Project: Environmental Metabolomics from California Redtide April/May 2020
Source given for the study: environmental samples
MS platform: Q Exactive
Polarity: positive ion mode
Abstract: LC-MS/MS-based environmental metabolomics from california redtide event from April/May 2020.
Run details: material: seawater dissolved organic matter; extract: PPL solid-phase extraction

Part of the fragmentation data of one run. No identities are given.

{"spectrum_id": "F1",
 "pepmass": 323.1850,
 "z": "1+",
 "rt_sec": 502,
 "ions": [[323.184,100],[123.081,60],[288.167,51],[305.175,49],[107.086,40],[109.102,39],[119.086,38],[245.153,35],[95.086,34],[109.065,34],[133.101,33],[121.101,32],[287.165,31],[97.065,30],[137.096,29],[145.101,27],[259.170,27],[277.180,25]]}

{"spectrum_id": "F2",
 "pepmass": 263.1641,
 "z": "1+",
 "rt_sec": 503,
 "ions": [[149.096,100],[263.163,54],[189.127,18],[203.143,14],[95.050,13],[245.154,10],[175.148,10],[203.107,8],[121.101,8],[127.075,8],[123.081,7],[119.086,7],[161.096,7],[231.138,7],[137.096,7],[133.101,7],[187.112,7],[107.086,6]]}

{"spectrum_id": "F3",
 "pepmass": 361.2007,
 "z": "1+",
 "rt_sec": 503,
 "ions": [[361.200,100],[329.175,31],[343.190,26],[283.169,24],[119.086,23],[95.086,23],[269.154,22],[145.101,22],[121.101,21],[311.164,21],[107.086,20],[123.081,19],[109.065,19],[105.070,17],[109.102,17],[157.101,17],[287.165,16],[203.107,16]]}

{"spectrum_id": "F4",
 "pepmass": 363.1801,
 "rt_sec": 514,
 "ions": [[363.178,100],[345.169,29],[107.086,25],[345.207,23],[149.096,23],[123.081,23],[285.149,22],[119.086,22],[331.154,21],[121.101,20],[303.159,19],[145.101,19],[95.086,18],[109.102,18],[93.070,17],[161.096,17],[157.102,17],[257.154,16]]}

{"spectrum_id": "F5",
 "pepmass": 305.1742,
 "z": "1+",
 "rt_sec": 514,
 "ions": [[305.173,100],[287.164,24],[107.086,15],[245.153,15],[121.101,15],[259.169,15],[123.081,13],[159.117,13],[157.101,12],[129.018,12],[163.075,12],[95.086,12],[133.101,12],[119.086,11],[109.102,11],[227.143,11],[171.117,11],[145.101,11]]}

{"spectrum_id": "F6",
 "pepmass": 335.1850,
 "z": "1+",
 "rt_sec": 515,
 "ions": [[335.184,100],[233.117,39],[303.159,37],[123.081,25],[317.175,24],[317.211,23],[97.029,21],[107.086,19],[95.086,19],[121.101,18],[119.086,18],[109.102,16],[275.164,16],[257.154,16],[109.065,15],[159.117,15],[133.101,14],[93.070,14]]}

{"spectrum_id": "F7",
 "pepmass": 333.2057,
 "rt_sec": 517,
 "ions": [[333.205,100],[315.196,46],[107.086,41],[109.102,40],[123.081,38],[315.159,38],[119.086,33],[301.143,32],[273.149,31],[133.101,30],[145.101,30],[287.164,30],[95.086,29],[159.117,28],[255.138,28],[157.101,28],[81.071,27],[149.096,27]]}

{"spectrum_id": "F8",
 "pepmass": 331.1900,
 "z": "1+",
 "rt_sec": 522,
 "ions": [[331.189,100],[313.180,33],[107.086,27],[119.086,22],[123.081,22],[95.086,21],[121.101,20],[285.185,19],[95.050,19],[299.164,19],[149.096,18],[109.101,18],[133.101,18],[145.101,18],[93.070,18],[81.070,17],[271.168,17],[105.070,17]]}

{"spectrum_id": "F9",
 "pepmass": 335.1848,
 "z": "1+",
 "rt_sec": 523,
 "ions": [[335.184,100],[303.160,29],[123.081,25],[317.175,23],[257.154,20],[317.211,19],[107.086,19],[95.086,19],[109.101,18],[121.101,18],[275.164,18],[119.086,17],[133.101,16],[233.117,16],[145.101,15],[159.117,15],[109.065,14],[215.143,14]]}

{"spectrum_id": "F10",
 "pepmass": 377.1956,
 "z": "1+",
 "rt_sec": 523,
 "ions": [[377.193,100],[345.169,53],[299.164,52],[327.159,34],[274.193,33],[107.086,29],[359.185,29],[121.101,28],[123.081,26],[109.065,25],[303.160,25],[93.070,23],[95.086,23],[109.102,23],[285.149,23],[135.081,23],[145.101,23],[157.101,22]]}

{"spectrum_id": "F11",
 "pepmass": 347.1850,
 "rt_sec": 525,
 "ions": [[347.184,100],[329.175,33],[109.102,21],[287.128,19],[121.101,19],[269.154,19],[119.086,19],[301.180,19],[159.117,18],[123.081,17],[315.160,17],[283.169,17],[95.086,16],[107.086,16],[135.081,16],[81.070,16],[311.164,16],[93.070,14]]}

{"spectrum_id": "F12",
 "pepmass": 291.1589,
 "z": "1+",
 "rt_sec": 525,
 "ions": [[291.158,100],[273.185,61],[231.138,42],[97.065,42],[259.133,40],[193.086,35],[273.149,31],[99.081,29],[217.122,28],[95.086,27],[107.086,27],[171.117,25],[97.102,24],[245.154,24],[119.086,23],[213.128,23],[157.101,23],[121.101,23]]}

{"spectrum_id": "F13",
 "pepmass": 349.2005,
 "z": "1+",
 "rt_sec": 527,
 "ions": [[349.198,100],[331.190,25],[257.154,16],[285.185,16],[107.086,16],[313.180,14],[95.086,13],[121.101,12],[123.081,12],[119.086,11],[271.170,11],[109.102,11],[133.101,11],[203.107,11],[303.196,11],[229.122,11],[145.101,10],[135.081,10]]}

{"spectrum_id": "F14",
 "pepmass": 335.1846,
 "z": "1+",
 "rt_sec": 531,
 "ions": [[335.184,100],[123.081,24],[303.160,22],[109.102,19],[119.086,19],[107.086,18],[95.086,18],[109.065,17],[317.175,17],[121.101,16],[93.070,16],[257.154,16],[275.164,15],[159.117,15],[81.071,15],[317.211,14],[133.101,13],[145.101,13]]}

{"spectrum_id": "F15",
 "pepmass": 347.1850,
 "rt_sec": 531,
 "ions": [[347.184,100],[329.175,32],[107.086,21],[109.102,21],[123.081,20],[283.169,20],[95.086,20],[119.086,19],[133.101,19],[301.180,19],[81.071,18],[287.165,18],[287.128,18],[157.102,18],[121.101,17],[315.159,17],[93.070,16],[269.154,16]]}

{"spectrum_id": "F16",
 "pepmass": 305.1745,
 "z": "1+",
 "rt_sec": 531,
 "ions": [[305.173,100],[287.164,39],[245.154,28],[107.086,27],[259.169,26],[245.117,26],[159.117,25],[121.101,24],[95.086,20],[123.081,20],[119.086,20],[157.101,20],[287.200,20],[109.065,19],[145.101,19],[109.102,19],[171.117,19],[133.101,19]]}

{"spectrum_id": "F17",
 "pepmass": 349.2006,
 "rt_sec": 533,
 "ions": [[349.199,100],[331.190,24],[123.081,18],[119.086,16],[107.086,16],[95.086,16],[121.101,15],[109.101,14],[145.101,14],[135.080,13],[133.101,12],[81.071,12],[285.185,11],[109.065,11],[271.170,11],[93.070,11],[317.175,10],[157.101,10]]}

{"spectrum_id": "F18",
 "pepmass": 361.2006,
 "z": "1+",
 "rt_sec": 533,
 "ions": [[361.200,100],[329.175,30],[343.190,29],[283.169,25],[325.142,20],[269.154,20],[157.101,19],[95.086,19],[119.086,19],[107.086,19],[311.164,18],[123.081,18],[301.180,17],[115.076,17],[109.101,17],[133.101,16],[121.101,16],[81.071,15]]}

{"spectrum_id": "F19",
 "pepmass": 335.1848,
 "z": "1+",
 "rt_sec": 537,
 "ions": [[335.183,100],[123.081,22],[277.178,20],[317.175,20],[109.102,18],[95.086,17],[107.086,17],[257.154,16],[303.159,14],[119.086,14],[275.164,14],[159.117,13],[121.101,13],[133.101,13],[109.065,13],[317.211,12],[145.101,11],[135.081,11]]}

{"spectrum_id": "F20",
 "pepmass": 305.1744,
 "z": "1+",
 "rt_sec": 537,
 "ions": [[305.173,100],[287.165,28],[245.154,19],[259.170,19],[107.086,19],[95.086,16],[159.117,16],[119.086,15],[121.101,15],[123.081,14],[157.101,14],[109.102,14],[245.117,13],[227.143,13],[171.117,13],[133.101,13],[109.065,13],[145.101,12]]}

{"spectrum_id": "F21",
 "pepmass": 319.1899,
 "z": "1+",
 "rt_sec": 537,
 "ions": [[319.189,100],[301.180,32],[273.185,18],[123.081,18],[109.102,18],[119.086,17],[107.086,17],[145.101,17],[121.101,16],[95.086,15],[81.071,14],[149.096,14],[159.117,14],[93.070,13],[287.165,13],[133.101,13],[171.117,13],[199.112,13]]}

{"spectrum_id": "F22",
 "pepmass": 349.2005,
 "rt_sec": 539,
 "ions": [[349.198,100],[331.190,24],[123.081,20],[107.086,20],[119.086,18],[95.086,18],[121.101,17],[159.117,15],[271.169,15],[109.102,15],[133.101,15],[313.180,14],[81.071,14],[109.065,14],[145.101,13],[317.175,13],[171.117,13],[285.185,12]]}

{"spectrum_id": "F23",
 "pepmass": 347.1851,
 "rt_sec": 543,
 "ions": [[347.184,100],[329.175,29],[301.180,29],[119.086,27],[283.169,26],[107.086,23],[315.159,22],[159.117,22],[109.102,21],[157.101,21],[95.086,20],[123.081,20],[81.071,19],[311.164,19],[121.101,18],[269.154,17],[231.101,16],[149.096,16]]}

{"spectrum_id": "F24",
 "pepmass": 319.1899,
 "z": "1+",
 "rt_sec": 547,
 "ions": [[319.189,100],[113.060,32],[301.180,30],[107.086,20],[114.063,18],[121.101,18],[123.081,17],[109.102,16],[119.086,16],[273.185,15],[95.086,14],[159.117,14],[145.101,13],[81.070,13],[259.169,12],[171.117,12],[149.096,11],[133.101,11]]}

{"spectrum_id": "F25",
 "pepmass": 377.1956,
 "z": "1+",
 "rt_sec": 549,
 "ions": [[274.193,100],[377.193,65],[123.081,26],[345.170,25],[107.086,22],[121.101,21],[299.165,21],[109.102,19],[95.086,19],[109.065,19],[119.086,17],[187.112,17],[161.096,17],[145.101,16],[133.101,16],[359.184,16],[157.101,16],[149.096,16]]}

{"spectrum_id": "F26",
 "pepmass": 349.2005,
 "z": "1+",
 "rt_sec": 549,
 "ions": [[349.198,100],[331.190,29],[123.081,26],[107.086,22],[121.101,22],[119.086,21],[271.170,19],[109.065,19],[95.086,18],[109.102,18],[159.117,17],[289.180,16],[149.096,16],[145.101,16],[133.101,16],[81.071,15],[135.081,15],[313.180,15]]}

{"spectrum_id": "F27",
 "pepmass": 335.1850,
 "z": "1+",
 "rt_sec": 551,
 "ions": [[335.183,100],[123.081,45],[95.086,31],[109.102,30],[107.086,29],[121.101,28],[159.117,27],[119.086,26],[277.178,22],[133.101,22],[317.211,22],[275.164,22],[109.065,21],[81.070,21],[93.070,21],[317.175,21],[257.154,20],[303.159,19]]}

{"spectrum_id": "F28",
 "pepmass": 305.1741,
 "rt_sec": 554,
 "ions": [[305.174,100],[287.165,13],[245.153,11],[107.086,9],[95.086,9],[121.101,9],[259.170,8],[109.102,8],[159.117,8],[119.086,7],[109.065,7],[133.101,7],[145.101,7],[93.070,7],[123.081,7],[287.201,7],[171.117,6],[227.143,6]]}

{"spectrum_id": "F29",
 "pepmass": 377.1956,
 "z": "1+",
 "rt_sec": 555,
 "ions": [[377.192,100],[345.170,73],[303.159,59],[123.081,49],[285.149,47],[187.112,43],[203.143,42],[229.086,39],[107.086,37],[274.193,36],[299.164,35],[267.138,34],[133.101,33],[109.102,33],[101.060,32],[121.101,32],[119.086,31],[331.190,30]]}

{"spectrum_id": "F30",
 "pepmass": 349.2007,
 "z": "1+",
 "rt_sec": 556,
 "ions": [[349.198,100],[331.190,30],[123.081,27],[107.086,26],[109.102,25],[95.086,24],[119.086,23],[271.170,21],[121.101,21],[109.065,20],[159.117,20],[133.101,18],[289.179,18],[105.070,18],[149.096,17],[145.101,17],[81.070,17],[313.180,17]]}

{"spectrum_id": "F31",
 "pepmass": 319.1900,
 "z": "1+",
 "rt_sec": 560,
 "ions": [[319.189,100],[113.060,32],[301.180,31],[287.128,26],[109.101,25],[107.086,24],[95.086,24],[119.086,22],[273.185,21],[109.065,21],[121.102,20],[114.063,19],[123.081,18],[199.112,18],[81.071,18],[301.143,18],[259.133,18],[157.101,17]]}

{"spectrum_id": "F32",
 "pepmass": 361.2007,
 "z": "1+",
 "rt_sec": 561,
 "ions": [[361.199,100],[329.175,44],[123.081,32],[269.154,29],[311.164,27],[107.086,27],[95.086,25],[157.101,25],[283.170,25],[343.190,24],[121.101,23],[109.065,22],[133.101,22],[287.165,21],[119.086,21],[145.101,20],[109.102,20],[135.081,17]]}

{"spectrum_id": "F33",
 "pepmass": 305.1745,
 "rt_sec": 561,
 "ions": [[305.173,100],[287.164,23],[245.154,22],[107.086,18],[95.086,18],[121.101,16],[119.086,16],[109.102,15],[171.117,14],[81.071,14],[259.169,13],[159.117,13],[133.101,13],[227.143,13],[123.081,13],[93.070,13],[109.065,12],[157.101,12]]}

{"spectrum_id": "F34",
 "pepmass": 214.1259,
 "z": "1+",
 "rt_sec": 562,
 "ions": [[102.001,100],[214.126,50]]}

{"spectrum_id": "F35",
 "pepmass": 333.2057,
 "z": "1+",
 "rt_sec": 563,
 "ions": [[333.205,100],[315.195,30],[107.086,24],[273.148,22],[121.101,21],[95.086,20],[109.102,20],[287.128,20],[119.086,18],[109.065,18],[123.081,18],[133.101,17],[93.070,16],[81.071,16],[145.101,16],[159.117,15],[287.201,15],[135.081,15]]}

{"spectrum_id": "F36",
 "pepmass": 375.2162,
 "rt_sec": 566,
 "ions": [[375.216,100],[311.164,40],[157.101,34],[269.153,33],[95.086,31],[107.086,30],[115.076,24],[243.138,24],[343.154,24],[123.081,24],[121.101,24],[357.206,23],[109.102,23],[217.123,23],[301.144,23],[119.086,23],[343.191,21],[145.101,21]]}

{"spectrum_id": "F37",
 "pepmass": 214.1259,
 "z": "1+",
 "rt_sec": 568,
 "ions": [[102.001,100],[214.126,51]]}

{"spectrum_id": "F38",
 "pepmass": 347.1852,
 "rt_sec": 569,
 "ions": [[129.018,100],[347.183,72],[185.081,28],[95.086,26],[109.102,25],[107.086,24],[133.101,24],[119.086,22],[121.101,21],[123.081,21],[109.065,20],[329.174,20],[315.158,19],[287.164,19],[81.070,18],[159.117,18],[269.154,17],[157.101,16]]}

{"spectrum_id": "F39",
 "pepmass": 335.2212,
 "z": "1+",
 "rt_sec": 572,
 "ions": [[335.220,100],[317.210,28],[109.102,28],[123.081,27],[95.086,22],[121.101,21],[107.086,20],[133.101,17],[119.086,17],[159.117,15],[81.070,15],[97.065,13],[135.117,13],[109.065,12],[147.117,12],[93.070,12],[145.101,11],[275.164,11]]}

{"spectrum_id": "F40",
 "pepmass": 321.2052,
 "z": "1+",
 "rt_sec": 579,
 "ions": [[321.204,100],[123.081,29],[109.102,24],[121.065,23],[95.086,22],[121.101,19],[109.065,17],[107.086,16],[303.196,15],[119.086,15],[133.101,15],[202.989,15],[81.070,14],[93.070,12],[159.117,11],[145.101,11],[123.117,11],[135.081,9]]}

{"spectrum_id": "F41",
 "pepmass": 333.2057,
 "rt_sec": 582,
 "ions": [[333.205,100],[315.196,37],[165.055,33],[95.086,27],[121.101,24],[109.101,24],[123.081,23],[107.086,22],[133.101,22],[119.086,21],[81.070,18],[171.116,17],[145.101,17],[109.065,16],[93.070,16],[135.080,15],[159.117,15],[287.201,15]]}

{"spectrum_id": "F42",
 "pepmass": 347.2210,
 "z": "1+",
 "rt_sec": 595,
 "ions": [[347.220,100],[235.169,29],[109.101,25],[95.086,23],[121.101,22],[107.086,21],[123.081,20],[83.086,19],[119.086,19],[329.211,18],[133.101,17],[81.070,17],[315.159,16],[145.101,15],[159.117,15],[109.065,14],[93.070,14],[315.196,13]]}

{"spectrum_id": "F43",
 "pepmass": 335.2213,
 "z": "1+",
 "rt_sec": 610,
 "ions": [[335.220,100],[123.081,96],[109.102,67],[95.086,64],[121.101,39],[107.086,35],[123.117,35],[81.070,34],[119.086,31],[317.211,26],[93.070,25],[133.101,25],[135.117,24],[139.075,22],[137.096,22],[247.170,22],[109.065,20],[159.117,20]]}

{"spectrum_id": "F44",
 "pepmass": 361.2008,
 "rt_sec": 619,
 "ions": [[329.175,100],[361.199,86],[109.102,65],[273.112,57],[123.081,57],[95.086,54],[121.101,50],[107.086,41],[119.086,41],[231.102,40],[133.101,35],[81.071,35],[191.071,33],[93.070,30],[145.101,29],[159.117,27],[287.165,27],[109.065,27]]}

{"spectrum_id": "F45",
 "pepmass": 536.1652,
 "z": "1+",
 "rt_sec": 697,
 "ions": [[299.062,100],[167.055,26],[149.045,20],[344.976,16],[281.051,15],[91.058,14],[415.036,12],[359.028,8],[239.095,8],[283.030,7],[225.043,5],[223.064,5]]}

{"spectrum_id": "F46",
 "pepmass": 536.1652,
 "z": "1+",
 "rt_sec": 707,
 "ions": [[299.062,100],[167.055,27],[149.045,19],[344.976,16],[281.051,14],[91.058,14],[415.036,11],[359.028,8],[239.095,7],[283.030,7],[225.043,5],[223.063,4],[221.084,4],[503.109,4]]}

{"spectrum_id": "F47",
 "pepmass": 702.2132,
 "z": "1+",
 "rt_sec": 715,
 "ions": [[355.070,100],[91.058,85],[299.062,79],[359.028,68],[285.010,63],[223.064,47],[225.043,38],[429.089,30],[167.055,26],[371.101,24],[268.978,19],[149.045,15],[373.081,14],[281.051,11],[303.020,10],[227.022,9],[297.083,8],[341.017,7]]}

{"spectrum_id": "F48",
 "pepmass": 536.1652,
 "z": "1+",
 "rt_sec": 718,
 "ions": [[299.062,100],[167.056,23],[149.045,16],[344.977,14],[281.051,13],[415.037,12],[91.058,11],[359.029,8],[239.095,8],[283.030,5],[225.043,5],[503.108,5],[223.064,5]]}

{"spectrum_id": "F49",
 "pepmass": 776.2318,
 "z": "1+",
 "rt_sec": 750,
 "ions": [[355.070,100],[299.062,90],[91.058,64],[359.028,59],[285.010,56],[223.064,29],[371.101,28],[225.043,27],[429.089,25],[167.055,23],[149.045,19],[268.978,15],[281.050,13],[373.081,13],[303.021,9],[297.083,9],[227.023,8],[283.030,8]]}
